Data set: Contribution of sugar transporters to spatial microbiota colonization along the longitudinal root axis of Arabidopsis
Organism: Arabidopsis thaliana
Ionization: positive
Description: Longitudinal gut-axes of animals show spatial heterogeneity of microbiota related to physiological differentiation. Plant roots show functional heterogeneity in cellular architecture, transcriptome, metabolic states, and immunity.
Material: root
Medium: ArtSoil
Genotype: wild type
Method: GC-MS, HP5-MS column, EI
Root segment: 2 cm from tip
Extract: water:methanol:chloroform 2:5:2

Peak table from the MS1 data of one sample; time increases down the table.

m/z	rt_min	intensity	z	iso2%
291.117	14.89	4.7e3	-	-
419.179	14.89	4.6e3	1	-
306.136	14.89	4.2e3	-	-
183.078	14.89	3.5e3	-	-
83.048	14.89	3.0e3	-	-
143.050	14.89	2.9e3	-	-
422.195	14.89	2.5e3	-	-
278.136	14.89	2.2e3	-	-
175.055	14.89	2.0e3	-	-
201.106	14.89	2.0e3	-	-
134.041	14.89	2.0e3	-	-
277.138	14.89	6.5e3	-	-
374.120	14.95	8.6e3	-	-
78.025	14.95	5.0e3	-	-
160.074	14.95	3.2e3	-	-
333.127	14.96	1.1e4	1	13
359.107	14.97	3.4e3	-	-
304.126	14.97	2.8e3	-	-
215.086	14.98	6.3e3	-	-
334.155	14.98	5.1e3	-	-
259.107	14.98	4.6e3	-	-
307.128	14.98	3.4e3	-	-
61.010	14.98	3.0e3	-	-
258.097	14.98	2.8e3	-	-
72.038	14.98	2.8e3	-	-
272.111	14.98	2.6e3	-	-
255.080	14.98	2.2e3	-	-
64.959	14.98	2.1e3	-	-
216.089	14.98	2.1e3	-	-
92.990	14.98	1.7e4	1	38
133.043	14.98	1.6e4	-	-
219.102	14.98	1.6e4	-	-
131.034	14.98	1.6e4	1	-
117.033	14.98	1.6e4	1	-
133.011	14.98	1.3e4	-	-
169.063	14.98	1.3e4	-	-
203.085	14.98	1.2e4	-	-
361.156	14.98	1.1e4	1	18
345.127	14.98	1.1e4	1	27
69.031	14.98	1.0e4	-	-
305.133	14.98	1.0e4	-	-
143.050	14.98	9.5e3	1	-
257.094	14.98	8.4e3	-	-
157.063	14.98	8.1e3	1	45
271.110	14.98	7.8e3	-	-
306.137	14.98	7.6e3	-	-
317.133	14.98	6.8e3	-	-
381.104	14.98	6.5e3	1	53
163.058	14.98	6.4e3	-	-
113.038	14.98	5.8e3	1	-
130.065	14.98	5.6e3	-	-
167.008	14.98	5.5e3	-	-
89.039	14.98	5.3e3	1	-
81.031	14.98	5.3e3	-	-
190.075	14.98	5.2e3	-	-
331.145	14.98	5.2e3	-	-
150.045	14.98	5.1e3	-	-
360.148	14.98	5.1e3	-	-
155.050	14.98	4.9e3	-	-
101.037	14.98	4.8e3	-	-
229.100	14.98	4.6e3	-	-
450.196	14.98	4.4e3	-	-
220.104	14.98	4.3e3	-	-
245.101	14.98	4.2e3	-	-
135.002	14.98	3.9e3	-	-
242.108	14.98	3.8e3	-	-
233.096	14.98	3.8e3	1	19
170.068	14.98	3.3e3	-	-
471.149	14.98	3.3e3	-	-
183.044	14.98	3.1e3	-	-
318.135	14.98	2.8e3	-	-
127.021	14.98	2.8e3	-	-
486.172	14.98	2.7e3	-	-
171.076	14.98	2.7e3	-	-
109.025	14.98	2.6e3	-	-
379.150	14.98	2.5e3	-	-
175.055	14.98	2.5e3	-	-
230.106	14.98	2.4e3	-	-
127.050	14.98	2.3e3	-	-
91.054	14.98	2.2e3	-	-
116.025	14.98	2.0e3	-	-
473.150	14.98	2.0e3	-	-
244.109	14.99	5.2e3	-	-
225.045	14.99	3.5e3	-	-
111.025	14.99	2.2e3	-	-
460.940	15.00	1.3e4	1	35
326.959	15.00	1.1e4	1	21
266.995	15.00	9.8e3	1	18
324.978	15.00	7.6e3	-	-
400.977	15.00	7.5e3	-	-
474.990	15.00	6.9e3	1	37
295.094	15.00	6.4e3	1	21
265.016	15.00	4.8e3	-	-
532.975	15.00	4.4e3	1	43
248.983	15.00	3.1e3	-	-
325.978	15.00	2.6e3	-	-
267.993	15.00	2.5e3	-	-
402.974	15.00	2.2e3	-	-
516.943	15.00	2.2e3	1	-
487.062	15.00	2.2e3	-	-
398.995	15.01	6.5e3	1	-
458.959	15.01	5.1e3	1	-
208.028	15.01	4.8e3	-	-
401.976	15.01	2.9e3	-	-
299.057	15.01	2.4e3	-	-
279.062	15.01	2.3e3	-	-
217.099	15.05	3.8e3	-	-
117.035	15.05	5.2e3	-	-
129.033	15.06	3.8e3	-	-
116.050	15.06	2.8e3	-	-
131.069	15.06	3.1e3	-	-
331.146	15.12	4.0e3	-	-
205.100	15.15	4.9e3	-	-
221.077	15.15	2.9e3	1	17
227.094	15.16	2.5e3	-	-
189.081	15.16	2.1e3	-	-
292.125	15.19	2.2e3	-	-
333.130	15.19	2.3e3	1	-
319.147	15.19	2.0e3	1	-
189.071	15.22	6.5e3	-	-
305.130	15.22	2.1e3	1	-
217.101	15.22	1.4e4	1	12
117.034	15.22	4.1e3	1	15
129.067	15.22	3.8e3	-	-
129.033	15.22	2.5e3	-	-
291.123	15.26	2.4e3	-	-
348.201	15.31	2.1e3	-	-
237.123	15.32	4.2e3	1	8
333.177	15.32	2.3e3	-	-
81.067	15.33	6.1e3	-	-
95.082	15.33	4.2e3	-	-
199.109	15.33	3.4e3	-	-
96.087	15.33	3.3e3	-	-
97.061	15.33	2.7e3	-	-
194.196	15.33	2.4e3	1	-
80.048	15.33	2.3e3	-	-
123.077	15.33	2.0e3	-	-
129.033	15.33	1.8e4	-	-
311.231	15.33	1.1e4	-	-
84.054	15.33	6.7e3	-	-
67.052	15.33	5.7e3	-	-
96.054	15.33	4.7e3	-	-
185.093	15.33	4.2e3	-	-
98.069	15.33	3.1e3	-	-
82.074	15.33	2.9e3	-	-
130.041	15.33	2.7e3	-	-
93.066	15.33	2.2e3	-	-
97.095	15.33	2.2e3	-	-
116.027	15.33	2.1e3	-	-
83.047	15.33	2.1e3	-	-
110.103	15.33	2.0e3	-	-
145.065	15.33	3.7e3	-	-
69.067	15.33	3.4e3	-	-
83.081	15.33	2.2e3	-	-
236.204	15.33	2.1e3	-	-
447.137	15.36	2.8e3	1	21
374.148	15.36	2.6e3	1	23
374.152	15.36	2.6e3	1	22
259.107	15.36	2.6e3	1	11
204.093	15.39	1.0e4	-	-
117.066	15.40	2.5e3	-	-
191.085	15.42	3.0e3	-	-
157.063	15.42	4.7e3	1	-
277.138	15.42	3.6e3	-	-
435.168	15.42	3.0e3	1	19
331.146	15.42	3.0e3	-	-
229.099	15.42	2.3e3	-	-
206.100	15.42	2.0e3	-	-
319.148	15.43	1.8e4	1	16
305.132	15.43	1.2e4	1	23
333.128	15.43	1.1e4	1	17
205.100	15.43	9.9e3	-	-
189.071	15.43	5.1e3	-	-
433.158	15.43	5.1e3	1	-
131.032	15.43	4.8e3	-	-
103.054	15.43	4.1e3	1	-
129.068	15.43	4.1e3	-	-
359.141	15.43	4.1e3	1	21
143.048	15.43	2.7e3	-	-
341.007	15.46	2.7e3	-	-
207.026	15.46	1.1e4	1	-
295.094	15.46	1.1e4	1	-
281.043	15.46	1.0e4	-	-
369.110	15.46	5.9e3	1	22
282.042	15.46	3.1e3	-	-
355.059	15.47	3.5e3	1	25
208.026	15.47	2.1e3	-	-
140.028	15.47	5.3e3	-	-
80.044	15.47	2.2e3	-	-
188.114	15.51	3.8e3	-	-
172.086	15.51	3.5e3	-	-
123.113	15.51	2.9e3	-	-
135.050	15.51	2.9e3	-	-
115.017	15.51	2.6e3	-	-
77.021	15.51	1.8e4	-	-
269.185	15.51	1.6e4	1	-
83.083	15.51	1.6e4	-	-
171.079	15.51	1.5e4	-	-
243.170	15.51	1.5e4	1	8
72.037	15.51	1.4e4	-	-
187.109	15.51	1.3e4	-	-
159.079	15.51	1.2e4	1	7
257.186	15.51	1.2e4	1	9
111.078	15.51	1.2e4	-	-
227.139	15.51	9.5e3	1	-
84.055	15.51	8.2e3	-	-
85.046	15.51	8.2e3	-	-
69.030	15.51	8.0e3	-	-
99.062	15.51	7.7e3	-	-
109.098	15.51	7.5e3	-	-
93.067	15.51	7.1e3	-	-
299.231	15.51	6.7e3	1	9
241.156	15.51	6.6e3	1	-
173.094	15.51	6.1e3	-	-
199.110	15.51	5.9e3	1	-
89.039	15.51	5.8e3	1	-
157.064	15.51	5.4e3	1	-
195.169	15.51	5.3e3	-	-
112.085	15.51	5.1e3	-	-
105.034	15.51	5.0e3	-	-
83.047	15.51	4.9e3	-	-
111.109	15.51	4.4e3	-	-
255.170	15.51	4.2e3	1	-
121.098	15.51	4.1e3	1	-
107.082	15.51	4.1e3	1	-
71.083	15.51	4.1e3	-	-
135.112	15.51	3.4e3	-	-
312.239	15.51	3.4e3	-	-
86.051	15.51	3.3e3	-	-
91.052	15.51	3.2e3	-	-
82.073	15.51	3.1e3	-	-
216.143	15.51	2.8e3	-	-
174.100	15.51	2.7e3	-	-
154.130	15.51	2.6e3	-	-
101.003	15.51	2.5e3	-	-
85.097	15.51	2.3e3	-	-
127.091	15.51	2.3e3	-	-
126.100	15.51	2.1e3	-	-
127.025	15.51	2.1e3	-	-
182.161	15.51	2.0e3	-	-
135.054	15.51	2.0e3	-	-
116.026	15.51	1.7e4	-	-
98.070	15.51	1.7e4	-	-
229.155	15.51	1.3e4	1	-
269.255	15.51	1.2e4	1	-
97.062	15.51	9.4e3	-	-
97.097	15.51	9.3e3	-	-
271.200	15.51	7.7e3	1	-
215.140	15.51	7.6e3	-	-
213.125	15.51	6.8e3	1	-
283.200	15.51	5.4e3	-	-
78.025	15.51	5.0e3	-	-
230.158	15.51	3.7e3	-	-
134.060	15.51	3.6e3	-	-
327.261	15.51	3.0e3	-	-
153.123	15.51	2.7e3	-	-
125.092	15.51	2.3e3	-	-
139.108	15.51	2.3e3	-	-
149.125	15.51	2.0e3	-	-
361.157	15.52	4.0e3	-	-
127.021	15.55	2.5e3	-	-
292.125	15.57	4.8e3	-	-
282.180	15.57	2.9e3	-	-
217.100	15.58	6.4e3	1	-
205.101	15.58	2.1e3	-	-
333.127	15.58	6.8e3	1	15
305.132	15.58	4.4e3	1	-
319.146	15.58	3.4e3	1	-
191.084	15.58	2.1e3	1	-
333.126	15.80	3.9e3	1	-
145.063	15.80	2.1e3	-	-
117.034	15.80	7.8e3	-	-
129.034	15.80	5.7e3	-	-
327.260	15.80	3.5e3	1	7
81.067	15.81	2.5e3	-	-
122.092	15.82	6.9e3	-	-
69.067	15.82	5.2e3	-	-
136.108	15.82	5.1e3	-	-
129.041	15.82	2.7e3	-	-
80.044	15.82	3.1e3	-	-
83.081	15.82	2.7e3	-	-
220.200	15.82	2.0e3	-	-
67.052	15.82	3.5e3	-	-
150.122	15.82	2.5e3	-	-
97.094	15.82	2.1e3	-	-
261.108	15.82	2.1e3	-	-
70.074	15.82	2.1e3	-	-
374.149	15.83	5.0e3	1	-
173.054	15.83	2.7e3	-	-
189.081	15.83	1.1e4	1	12
100.020	15.83	7.7e3	-	-
359.127	15.83	5.7e3	1	-
101.044	15.83	2.4e3	-	-
261.106	15.83	2.0e3	-	-
127.025	15.85	2.2e3	-	-
103.052	15.86	2.0e3	-	-
142.051	15.86	2.0e3	-	-
260.109	15.87	7.2e3	1	-
186.067	15.87	4.0e3	-	-
171.053	15.87	4.0e3	-	-
158.054	15.87	3.9e3	-	-
213.077	15.87	2.8e3	-	-
170.041	15.87	2.3e3	-	-
128.046	15.87	2.3e3	-	-
116.045	15.87	2.0e3	-	-
129.052	15.87	1.3e4	-	-
227.058	15.87	1.1e4	1	-
130.060	15.87	5.7e3	-	-
202.064	15.87	4.7e3	-	-
257.101	15.87	3.5e3	-	-
132.055	15.87	3.1e3	-	-
218.096	15.87	2.9e3	-	-
115.046	15.87	2.4e3	-	-
232.107	15.87	2.4e3	-	-
74.043	15.87	7.7e3	-	-
217.096	15.87	5.8e3	-	-
102.042	15.87	2.9e3	-	-
89.037	15.87	2.6e3	-	-
188.082	15.87	2.2e3	-	-
116.050	15.87	2.0e3	-	-
117.036	15.88	5.1e3	-	-
327.259	15.88	2.2e3	1	-
127.024	15.90	2.0e3	-	-
218.100	15.92	3.6e3	-	-
361.156	15.93	4.5e3	1	17
217.100	15.98	7.1e3	-	-
361.158	15.99	5.9e3	1	14
204.094	16.00	5.0e3	-	-
355.059	16.03	2.1e3	-	-
129.033	16.04	2.3e3	-	-
117.035	16.06	4.3e3	-	-
127.022	16.11	2.3e3	-	-
215.086	16.11	2.7e3	-	-
367.151	16.12	1.8e4	1	23
507.212	16.12	1.5e4	1	29
291.118	16.12	1.4e4	1	-
103.054	16.12	1.4e4	1	-
393.165	16.12	1.3e4	1	22
131.032	16.12	1.1e4	1	-
293.130	16.12	8.2e3	1	-
129.033	16.12	8.1e3	-	-
189.072	16.12	6.3e3	-	-
143.049	16.12	6.0e3	1	-
157.063	16.12	3.9e3	-	-
612.281	16.12	3.7e3	-	-
206.091	16.12	3.5e3	-	-
161.077	16.12	2.4e3	-	-
613.286	16.12	2.4e3	1	30
117.029	16.12	2.3e3	-	-
304.126	16.12	2.2e3	-	-
309.133	16.12	2.2e3	-	-
151.037	16.12	2.0e3	-	-
271.109	16.12	2.0e3	-	-
205.092	16.12	7.6e3	-	-
343.148	16.12	7.0e3	1	-
419.178	16.12	6.0e3	1	22
243.116	16.12	6.0e3	1	-
177.070	16.12	3.6e3	1	-
230.108	16.12	3.4e3	-	-
190.076	16.12	3.1e3	-	-
417.164	16.12	3.0e3	1	-
317.133	16.12	2.8e3	-	-
203.084	16.12	2.4e3	-	-
345.137	16.12	2.2e3	-	-
150.049	16.12	2.8e3	-	-
209.025	16.13	3.0e3	-	-
266.994	16.14	1.0e4	1	21
208.029	16.14	4.3e3	-	-
532.977	16.14	2.5e3	1	-
248.982	16.14	2.4e3	-	-
325.979	16.14	2.3e3	-	-
415.026	16.14	1.6e4	-	-
400.977	16.14	1.3e4	1	29
326.961	16.14	9.4e3	-	-
295.095	16.14	8.9e3	1	19
416.027	16.14	7.8e3	-	-
460.942	16.14	7.4e3	1	37
577.110	16.14	6.9e3	1	40
324.982	16.14	6.7e3	-	-
534.959	16.14	6.5e3	1	35
398.995	16.14	5.3e3	-	-
417.025	16.14	5.1e3	1	-
232.108	16.14	5.0e3	1	8
339.030	16.14	3.6e3	1	-
205.051	16.14	3.2e3	-	-
359.062	16.14	3.2e3	-	-
327.960	16.14	3.2e3	-	-
209.023	16.14	3.2e3	-	-
279.063	16.14	2.9e3	-	-
518.931	16.14	2.8e3	1	41
284.041	16.14	2.7e3	-	-
399.997	16.14	2.6e3	-	-
458.963	16.14	2.4e3	1	-
328.958	16.14	2.3e3	1	-
232.111	16.14	4.9e3	-	-
489.044	16.14	4.0e3	1	38
474.991	16.14	2.7e3	1	43
248.984	16.14	2.6e3	-	-
384.956	16.14	2.0e3	-	-
131.082	16.16	3.3e3	-	-
